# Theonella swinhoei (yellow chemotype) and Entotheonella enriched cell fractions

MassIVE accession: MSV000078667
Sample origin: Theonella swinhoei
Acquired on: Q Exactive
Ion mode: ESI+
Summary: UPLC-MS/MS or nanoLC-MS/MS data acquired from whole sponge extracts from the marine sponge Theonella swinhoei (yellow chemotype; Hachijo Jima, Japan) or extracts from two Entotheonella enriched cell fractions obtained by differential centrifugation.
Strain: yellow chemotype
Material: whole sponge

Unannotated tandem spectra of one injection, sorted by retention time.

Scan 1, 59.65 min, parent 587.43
dominant, 50-100%	313.273 551.503
major, 20-50%	175.133 299.257 314.277 552.507
minor, 5-20%	123.117 137.133 149.023 151.147 157.122 227.200 228.203 233.174 300.262 327.289 413.265 550.489 553.510
trace, 0-5%	257.247 326.276 328.292

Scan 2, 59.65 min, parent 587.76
dominant, 50-100%	313.273 551.503
major, 20-50%	175.133 299.257 314.277 552.507
minor, 5-20%	123.117 137.133 149.023 157.122 227.200 233.175 257.248 300.261 315.278 327.289 328.291 413.264 550.491 553.512
trace, 0-5%	151.148 176.136

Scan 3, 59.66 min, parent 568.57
dominant, 50-100%	312.289
minor, 5-20%	149.023 175.133 227.200 299.257 313.270 313.293 536.540 550.557 551.572
trace, 0-5%	157.122 233.175 325.273 330.336

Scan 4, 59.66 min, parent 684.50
dominant, 50-100%	259.242 363.289
major, 20-50%	175.133 177.164 261.257
minor, 5-20%	149.023 149.133 151.148 157.122 163.148 165.164 179.179 189.164 191.180 205.195 233.174 260.245 361.273 364.293 649.518 650.522 651.533

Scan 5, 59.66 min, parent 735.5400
dominant, 50-100%	184.073
major, 20-50%	175.133
minor, 5-20%	157.122 174.992 185.077 227.201 233.175
trace, 0-5%	255.231

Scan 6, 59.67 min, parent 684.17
dominant, 50-100%	259.242 363.289
major, 20-50%	175.133 177.164 261.257
minor, 5-20%	149.023 149.133 151.148 157.122 163.148 165.164 179.179 189.164 205.195 233.175 260.245 359.027 361.273 364.292 649.519 650.526 651.534

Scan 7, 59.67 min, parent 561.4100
dominant, 50-100%	171.099 175.133 413.266
major, 20-50%	157.122 173.078 233.174 301.140
minor, 5-20%	176.136 227.201 251.185 291.216 313.274 447.291 505.331
trace, 0-5%	159.138 234.178

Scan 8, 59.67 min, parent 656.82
dominant, 50-100%	175.133
major, 20-50%	157.122 233.175 294.279
minor, 5-20%	149.023 159.138 173.117 176.136 225.043 227.200 234.178 251.185 285.010 291.216 295.282 299.062 309.228 313.273 367.269 505.334 563.380 621.417

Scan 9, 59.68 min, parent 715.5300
dominant, 50-100%	175.133 233.174
major, 20-50%	149.023 157.122 227.200
minor, 5-20%	158.126 159.138 173.118 176.136 234.177 291.216 309.227 367.269 389.249 474.418 475.422 505.334 539.429 563.380 621.418 679.455 713.643

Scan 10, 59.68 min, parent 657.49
dominant, 50-100%	175.133
major, 20-50%	157.122 233.175
minor, 5-20%	149.023 159.138 173.117 176.137 223.063 225.043 227.200 234.178 251.185 285.009 291.217 294.279 295.283 299.060 309.227 313.273 447.292 505.333 563.375

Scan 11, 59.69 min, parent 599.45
dominant, 50-100%	175.133 313.273 327.289
major, 20-50%	149.023 157.122 233.175 325.273 328.293 563.503 565.519
minor, 5-20%	135.117 137.132 151.148 159.138 176.136 255.232 311.258 314.277 326.277 447.291 564.507 566.522

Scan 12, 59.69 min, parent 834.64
dominant, 50-100%	184.073 239.095 285.009 299.061 355.069
major, 20-50%	221.084 225.043 286.010 300.062 301.059 344.975 356.070 357.068 359.028
minor, 5-20%	240.096 241.092 268.977 281.051 287.007 360.029 361.026 418.993

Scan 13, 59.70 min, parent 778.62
dominant, 50-100%	167.034 184.073
major, 20-50%	175.133 185.077 227.200 233.175 255.232
minor, 5-20%	168.037 186.078 241.179 259.191 283.263 284.266 285.010 291.215 299.061 311.293 355.068 359.027 621.416

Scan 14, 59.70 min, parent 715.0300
dominant, 50-100%	175.133
major, 20-50%	149.023 157.122 227.200 233.174 474.416
minor, 5-20%	159.138 173.117 176.136 234.179 251.185 291.216 309.227 367.268 447.293 475.420 505.334 539.430 563.376 621.416 679.462 712.642

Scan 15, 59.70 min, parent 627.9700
dominant, 50-100%	175.133 227.200
major, 20-50%	233.174
minor, 5-20%	176.136 228.204 234.178 285.011 291.216 309.227 355.070 367.269 447.292 505.335 621.416

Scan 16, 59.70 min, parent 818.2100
dominant, 50-100%	239.095 285.009 299.061 300.062 355.070
major, 20-50%	223.063 225.043 286.010 287.007 301.059 344.976 356.070 357.068 359.028
minor, 5-20%	184.073 221.084 240.095 241.092 268.978 345.976 360.029 361.026

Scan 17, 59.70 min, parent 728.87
dominant, 50-100%	175.133
major, 20-50%	157.122 233.175 474.416 488.422 726.655
minor, 5-20%	159.138 167.034 173.117 176.136 184.073 234.178 291.216 299.061 340.356 447.292 475.420 487.419 505.335 563.380 621.417 679.462

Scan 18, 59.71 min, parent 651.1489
dominant, 50-100%	175.133 649.519
major, 20-50%	135.117 157.122 233.175 259.242 363.289 391.284
minor, 5-20%	149.023 149.132 159.138 163.148 176.136 177.164 191.179 205.195 227.200 260.245 261.257 291.217 364.292 392.286

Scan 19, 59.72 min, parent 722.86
dominant, 50-100%	486.415
major, 20-50%	175.133
minor, 5-20%	157.122 184.073 233.175 474.416
trace, 0-5%	495.266

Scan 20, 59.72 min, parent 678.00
dominant, 50-100%	175.133 495.266 551.328
major, 20-50%	157.122 233.175
minor, 5-20%	149.023 159.138 176.136 227.200 278.284 291.212 299.061 439.203 447.292 505.334 563.376 607.391 621.423
trace, 0-5%	234.178 251.185 309.228 367.268

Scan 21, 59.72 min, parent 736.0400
dominant, 50-100%	184.073
major, 20-50%	175.133
minor, 5-20%	157.122 174.992 185.077 227.201 233.175 255.232
trace, 0-5%	167.034 496.435

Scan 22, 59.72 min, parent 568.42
dominant, 50-100%	312.289
minor, 5-20%	123.117 149.023 157.122 175.133 227.200 299.257 313.272 313.295 330.336 536.540 550.557 551.575
trace, 0-5%	233.174 325.273

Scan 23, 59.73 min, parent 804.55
dominant, 50-100%	413.266
major, 20-50%	301.141 414.269
minor, 5-20%	184.073 189.016 302.144 415.272
trace, 0-5%	175.133

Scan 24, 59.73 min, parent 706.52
dominant, 50-100%	227.200 233.174
major, 20-50%	299.258
minor, 5-20%	199.169 231.101 234.178 251.184 255.231 291.216 300.260 309.227 313.274 367.268 563.540 565.551 679.460
trace, 0-5%	215.164 299.062 307.262 312.326 462.374 538.524

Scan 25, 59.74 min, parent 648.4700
dominant, 50-100%	135.117 259.242 363.289 391.284
major, 20-50%	157.122 175.133 261.257 392.287
minor, 5-20%	145.049 149.133 163.148 177.164 179.179 189.164 191.179 205.195 227.200 233.175 260.246 269.226 287.236 364.292

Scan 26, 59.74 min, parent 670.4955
dominant, 50-100%	261.258 363.289
major, 20-50%	175.133 205.195 364.292
minor, 5-20%	149.023 149.133 151.148 157.122 163.148 165.164 177.164 179.180 191.179 227.200 233.175 259.242 260.245 262.261 365.297 557.411 651.532

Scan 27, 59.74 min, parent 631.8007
dominant, 50-100%	175.133
major, 20-50%	149.023 157.122 233.174
minor, 5-20%	150.027 159.138 167.034 176.137 177.055 227.199 228.204 234.178 251.184 291.216 309.226 367.270 389.248 413.267 447.293 505.335 563.376 621.416

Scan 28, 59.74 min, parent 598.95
dominant, 50-100%	175.133 313.273 327.289
major, 20-50%	157.122 233.174 325.274 563.503 565.518
minor, 5-20%	135.117 137.133 149.023 176.136 255.231 299.257 309.227 311.259 314.277 326.276 328.293 505.333 563.376 564.505

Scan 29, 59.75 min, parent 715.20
dominant, 50-100%	175.133 233.175
major, 20-50%	149.023 157.122 227.200 474.416
minor, 5-20%	159.138 176.136 234.179 251.184 291.215 309.227 367.270 425.311 447.292 475.420 505.332 539.432 540.434 563.380 712.645 713.647

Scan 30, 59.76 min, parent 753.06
dominant, 50-100%	175.133 227.200
major, 20-50%	157.122 233.175
minor, 5-20%	159.138 173.117 176.136 184.073 185.077 228.204 234.178 251.185 291.217 309.226 367.267 413.265 447.291 505.333 563.376 621.419 679.458 737.503

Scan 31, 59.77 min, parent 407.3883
dominant, 50-100%	149.023
minor, 5-20%	57.071 71.086 150.027
trace, 0-5%	81.071 95.086 167.034

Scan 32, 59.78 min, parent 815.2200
dominant, 50-100%	73.048 91.058 285.009 299.062
major, 20-50%	149.045 167.055 225.043 239.095
minor, 5-20%	59.050 149.024 221.084 240.095 268.977 281.050 286.010 287.007 300.062 301.060 344.976 355.070 359.028 418.995

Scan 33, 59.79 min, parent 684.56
dominant, 50-100%	177.164 259.242 363.289
major, 20-50%	189.164 261.258 364.292 649.518
minor, 5-20%	149.023 149.132 151.148 157.122 163.148 165.164 175.133 178.167 179.180 205.195 233.174 260.245 361.274 650.522 651.532

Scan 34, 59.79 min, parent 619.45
dominant, 50-100%	175.133
major, 20-50%	157.122 227.200 233.174
minor, 5-20%	133.086 149.023 159.138 176.136 291.217 367.267 447.292 505.332 563.374

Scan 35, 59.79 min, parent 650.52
dominant, 50-100%	135.117 157.122 175.133 259.242 363.289 391.284 650.522
major, 20-50%	233.175 260.246 261.257 392.290
minor, 5-20%	145.050 149.023 149.133 159.138 177.164 191.180 205.195 227.200 287.235 291.216 364.293

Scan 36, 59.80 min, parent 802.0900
dominant, 50-100%	413.266
major, 20-50%	301.141
minor, 5-20%	167.034 168.037 184.073 414.269
trace, 0-5%	175.133 189.016

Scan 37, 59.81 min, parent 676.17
dominant, 50-100%	175.133
major, 20-50%	149.023 157.122 233.175
minor, 5-20%	159.138 173.116 176.136 197.081 227.201 251.185 284.294 291.216 309.226 367.269 505.335 563.375 621.418
trace, 0-5%	234.177 447.290

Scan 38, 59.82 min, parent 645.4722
dominant, 50-100%	175.133
major, 20-50%	149.023 157.122 233.175
minor, 5-20%	159.138 176.137 227.200 234.178 251.185 256.263 291.216 309.227 389.253 447.292 505.336 563.375 621.418
trace, 0-5%	367.267

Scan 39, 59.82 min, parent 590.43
dominant, 50-100%	175.133
major, 20-50%	233.175
minor, 5-20%	176.137 227.200 241.195 278.284 290.284 291.216 309.227 310.310 313.274 314.277 315.280 321.169 413.267 552.505 553.510

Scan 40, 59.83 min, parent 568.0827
dominant, 50-100%	312.289
major, 20-50%	175.133 299.258 313.268 550.557
minor, 5-20%	123.117 137.133 149.023 157.122 227.200 233.175 284.294 311.258 314.275 325.273 327.289 330.336 422.803 425.826 536.538 551.501 551.562

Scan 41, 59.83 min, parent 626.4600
dominant, 50-100%	149.023 175.133 227.201
major, 20-50%	157.122 233.174
minor, 5-20%	150.027 159.138 167.034 176.136 291.216 309.227 339.289 340.357 355.070 589.522 621.416

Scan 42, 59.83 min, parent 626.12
dominant, 50-100%	149.023 175.133 227.200
major, 20-50%	157.122 233.174
minor, 5-20%	150.027 159.138 167.033 176.136 291.216 309.226 311.294 325.273 339.288 340.356 505.335 589.516

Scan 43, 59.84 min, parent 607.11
dominant, 50-100%	175.133
major, 20-50%	157.122 233.175
minor, 5-20%	133.086 149.023 159.138 176.136 225.042 227.201 265.961 282.279 291.216 294.279 309.226 310.310 325.273 367.267 605.508
trace, 0-5%	505.340

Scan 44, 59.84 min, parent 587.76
dominant, 50-100%	313.273 551.503
major, 20-50%	175.133 299.257 314.277 327.289 552.507
minor, 5-20%	123.117 137.132 149.023 157.122 227.200 228.203 233.175 300.261 328.292 413.266 550.491 553.509
trace, 0-5%	176.136 257.247

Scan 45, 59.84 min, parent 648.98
dominant, 50-100%	135.117 259.242 363.289 391.284
major, 20-50%	175.133 392.287
minor, 5-20%	145.050 149.132 157.122 163.148 165.164 177.164 179.179 189.164 191.180 205.195 233.175 260.246 261.258 269.225 287.236 364.292

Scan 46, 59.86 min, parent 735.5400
dominant, 50-100%	184.073
major, 20-50%	175.133 227.200 233.175
minor, 5-20%	157.122 167.034 174.992 185.077 251.000 255.232 496.435
trace, 0-5%	159.138 176.136 252.997 291.216 679.460

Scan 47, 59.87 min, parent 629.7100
dominant, 50-100%	149.023 175.133 227.200
major, 20-50%	157.122 233.175
minor, 5-20%	133.086 150.027 159.138 167.034 176.136 177.055 228.204 234.179 251.185 285.010 291.216 309.228 367.268 389.250 413.265 563.377

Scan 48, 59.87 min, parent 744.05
dominant, 50-100%	175.133 184.073
major, 20-50%	157.122 233.175 299.061 413.266
minor, 5-20%	159.138 168.078 176.136 225.043 227.200 285.009 291.218 300.062 301.060 338.342 355.068 359.028 563.378 621.417 679.462 737.503

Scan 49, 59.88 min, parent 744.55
dominant, 50-100%	175.133 184.073
major, 20-50%	157.122 233.175
minor, 5-20%	159.138 168.078 176.136 227.201 285.009 291.216 299.062 355.071 359.027 413.265
trace, 0-5%	300.062 301.060 309.227 338.342 621.416 679.459

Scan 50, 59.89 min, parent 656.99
dominant, 50-100%	175.133
major, 20-50%	157.122 233.174
minor, 5-20%	149.023 159.138 176.136 197.080 227.200 291.216 294.278 309.226 367.268 389.249 425.309 447.291 563.374 621.417
trace, 0-5%	173.117 193.143 234.177 295.283 505.334

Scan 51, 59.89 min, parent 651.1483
dominant, 50-100%	135.117 175.133 259.242 363.289 391.284 649.519
major, 20-50%	157.122 177.163 233.174 364.291 392.286
minor, 5-20%	149.023 149.132 159.138 163.148 165.164 176.136 179.180 227.200 260.245 261.257 405.299

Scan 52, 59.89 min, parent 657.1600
dominant, 50-100%	175.133
major, 20-50%	157.122 233.175
minor, 5-20%	149.024 159.138 176.136 197.081 227.200 251.185 291.216 294.279 295.283 309.227 367.269 389.250 447.292 505.334 543.394 544.398 563.380 621.419
trace, 0-5%	234.178

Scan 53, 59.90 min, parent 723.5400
dominant, 50-100%	175.133 486.415
major, 20-50%	157.122 233.175 474.415 487.419
minor, 5-20%	159.138 173.118 176.136 184.073 199.169 227.200 234.178 255.232 309.227 367.269 447.290 472.400 475.418 495.265 505.335 563.377

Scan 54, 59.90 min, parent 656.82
dominant, 50-100%	175.133 233.175
major, 20-50%	157.122 294.279
minor, 5-20%	149.023 159.138 173.117 176.136 227.200 234.178 251.185 291.216 295.282 309.226 367.269 505.334 543.399 621.421
trace, 0-5%	215.164 389.251 447.292 563.374

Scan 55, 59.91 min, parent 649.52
dominant, 50-100%	259.242 391.284 649.519
major, 20-50%	135.117 175.133 363.289 392.286
minor, 5-20%	149.132 157.122 177.164 205.195 233.174 260.245 261.257 364.292
trace, 0-5%	145.050 149.023 165.164 191.179 227.200 259.216 269.225

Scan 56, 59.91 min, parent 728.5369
dominant, 50-100%	175.133 233.175
major, 20-50%	157.122
minor, 5-20%	159.138 167.034 173.117 176.136 184.073 234.178 251.185 291.217 299.062 340.358 349.257 474.413 488.428 505.334 621.417 679.459 726.655
trace, 0-5%	285.009 367.267

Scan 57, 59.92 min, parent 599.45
dominant, 50-100%	313.273 327.289
major, 20-50%	175.133 325.273 328.292 563.503 564.507 565.518
minor, 5-20%	135.117 137.133 149.023 151.148 157.122 233.175 311.259 314.277 326.277 505.335 566.521
trace, 0-5%	176.136 271.262 447.292

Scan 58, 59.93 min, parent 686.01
dominant, 50-100%	177.164 259.242 363.289
major, 20-50%	149.023 175.133 189.164 205.195 261.258 364.292
minor, 5-20%	149.132 151.148 157.122 163.148 165.164 178.167 179.180 233.175 260.245 262.261 361.273 649.519 650.523

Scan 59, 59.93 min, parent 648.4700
dominant, 50-100%	135.117 259.242 363.289 391.284
major, 20-50%	175.133 177.164
minor, 5-20%	145.050 149.023 149.133 151.148 157.122 179.179 189.163 191.179 205.196 227.200 233.175 260.245 261.258 287.237 364.293 392.286

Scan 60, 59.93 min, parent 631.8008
dominant, 50-100%	175.133
major, 20-50%	149.023 157.122 233.175
minor, 5-20%	133.086 150.027 159.138 167.034 173.117 176.136 177.055 227.200 234.177 291.217 309.227 367.270 413.266 447.294 505.331 563.378 621.418
trace, 0-5%	251.185
